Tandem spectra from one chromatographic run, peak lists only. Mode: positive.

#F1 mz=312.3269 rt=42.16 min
 m/z (Th)    height
-------------------
   83.117       180
   85.104       100
   95.116       120
  111.038       408
  121.111       102
  124.116       258
  135.126       127
  136.092       269
  138.096       236
  147.086       104
  163.200       136
  168.161       166
  171.122       110
  182.168       105
  189.186       153
  200.903       239
  202.157       138
  209.200       108
  214.251       108
  227.035       162
  230.959       146
  236.070       431
  238.227        93
  239.285       474
  247.097       158
  249.155       165
  250.253       132
  252.206       398
  253.269       402
  256.282       347
  271.207       221
  275.288       134
  294.318      1000
  295.278       754
  296.368       143
  300.068       130

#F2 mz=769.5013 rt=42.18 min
 m/z (Th)    height
-------------------
  311.262        44
  313.336        20
  333.305        19
  336.349        21
  337.290        53
  339.306        23
  408.333        13
  413.290        35
  431.215      1000
  432.196        15
  433.228       322
  441.296        35
  457.225       378
  459.257       933
  460.017        10
  485.212        12
  628.684        11
  645.554        12
  709.685        23
  710.631        25
  711.527        15
  723.864        13
  726.647        10
  751.606       138
  769.495        56

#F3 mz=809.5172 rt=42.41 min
 m/z (Th)    height
-------------------
  184.073      1000
  185.077        81
  209.107        40
  258.042        46
  308.254        40
  356.796        50
  398.060        38
  517.612        41
  562.079        42
  627.109        38
  770.202        47

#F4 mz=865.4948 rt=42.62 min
 m/z (Th)    height
-------------------
  463.325       514
  464.330        16
  509.305      1000
  510.207        61
  511.271        27
  541.688        12
  583.675        12
  780.749        23
  781.480        10
  806.593        21
  831.753        13
  835.141        15
  846.550        10
  847.762        61
  848.649        12

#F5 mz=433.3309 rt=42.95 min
 m/z (Th)    height
-------------------
   85.051       353
   99.037       185
  127.025       596
  141.050       752
  148.941       144
  167.003        25
  195.190        15
  272.935        14
  275.057       948
  289.101      1000
  293.148       273
  307.164       243
  320.957        38
  322.892        26
  415.439        42

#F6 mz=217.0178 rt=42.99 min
 m/z (Th)    height
-------------------
  129.146        35
  129.955        73
  155.136       728
  173.127       451
  173.909        33
  175.182        73
  175.917        65
  189.218        20
  199.202      1000
  200.128        66

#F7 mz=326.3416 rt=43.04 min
 m/z (Th)    height
-------------------
   81.065        67
   98.031        55
  123.098        93
  124.992        21
  128.920        55
  132.927        43
  149.002        30
  154.116        24
  172.020        75
  174.026        24
  175.023       171
  183.134        83
  197.166        57
  207.202        38
  217.094        52
  222.224        47
  227.165        36
  234.257        21
  238.187        45
  241.096        40
  243.253        35
  251.066      1000
  253.132        55
  258.206        25
  265.246        31
  266.025       123
  267.054       333
  268.157       123
  271.279        26
  280.333        34
  281.325        37
  291.122        48
  295.322        25
  298.339        56
  308.304       538
  309.116       255

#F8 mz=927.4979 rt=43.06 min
 m/z (Th)    height
-------------------
  269.054        18
  286.930      1000
  287.883        42
  305.018        12
  373.201        18
  509.291        19
  510.299        14
  589.215        11
  599.398        21
  663.642       111
  664.563        30
  667.633        36
  671.377        62
  672.266        11
  765.462        22
  842.535       161
  867.590        28
  869.754        11
  871.471        15
  909.683        38

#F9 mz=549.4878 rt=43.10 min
 m/z (Th)    height
-------------------
  121.036       149
  123.052       120
  125.083        60
  134.963       145
  136.982       124
  139.032        39
  149.084       107
  151.193        46
  163.094        62
  165.111        42
  177.133        28
  187.123        25
  209.180        43
  219.198       246
  221.152       103
  237.126      1000
  238.260        48
  239.180       385
  240.013        39
  257.296        29
  265.176        35
  267.227        26
  293.355       151
  311.360        26
  313.319       149
  395.355        88
  475.531       103
  489.545       104
  491.358        53
  493.276        61
  500.496        25
  531.430       421
  532.419        44
  533.428        30
  534.532        23
  541.406        90

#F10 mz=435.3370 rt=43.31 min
 m/z (Th)    height
-------------------
  109.123        54
  111.138        58
  127.072       255
  128.116       209
  141.134       330
  142.093       376
  143.132        97
  149.058       118
  150.047        64
  151.066       115
  165.165        74
  210.895        55
  235.207        59
  275.131       258
  276.246       496
  277.213       438
  289.274       205
  290.235       401
  291.299       362
  294.300        75
  295.337       109
  307.326        95
  308.283        97
  309.340       157
  323.000       280
  324.939       103
  333.280        82
  353.188        61
  375.284        76
  377.429       546
  379.385       102
  393.377        90
  416.200        57
  417.471      1000
  418.392        74
  426.173        89

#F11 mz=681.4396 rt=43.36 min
 m/z (Th)    height
-------------------
  171.095       158
  183.981       492
  221.087       116
  235.111       130
  239.197       138
  294.248       361
  295.305       226
  298.249       124
  303.213       187
  323.153       129
  325.036       120
  368.280       198
  369.449       121
  385.409       162
  388.337       298
  397.396       231
  433.295       203
  449.258       140
  466.435       207
  504.386       159
  520.098       155
  540.698       176
  557.498       958
  562.924       175
  583.449       208
  597.171       232
  603.525       150
  607.687       243
  621.554       172
  623.534       598
  645.425       126
  655.607       128
  662.585       406
  663.697      1000
  664.606       363
  673.222       370

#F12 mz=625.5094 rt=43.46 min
 m/z (Th)    height
-------------------
  127.939       208
  139.085       136
  152.930       155
  159.098       186
  161.204       156
  184.088       144
  201.195       158
  226.131       232
  237.161       153
  239.222       157
  247.290       116
  269.284       121
  296.161       225
  313.380       479
  314.306       641
  315.349       272
  339.335       204
  341.306       182
  369.232       215
  385.469       133
  387.407       221
  425.328       146
  435.873       129
  455.654       203
  485.271       123
  487.464       134
  513.371       215
  522.424       146
  527.538       179
  565.606       157
  566.608       184
  567.545       497
  569.477      1000
  607.564       622
  608.565       379
  609.790       137

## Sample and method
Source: Homo sapiens
Acquired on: LTQ Orbitrap Velos
Method: lipidomics, positive mode
Time: 0 hours
Treatment: mock infection
Material: Calu-3 2B4 cells
Data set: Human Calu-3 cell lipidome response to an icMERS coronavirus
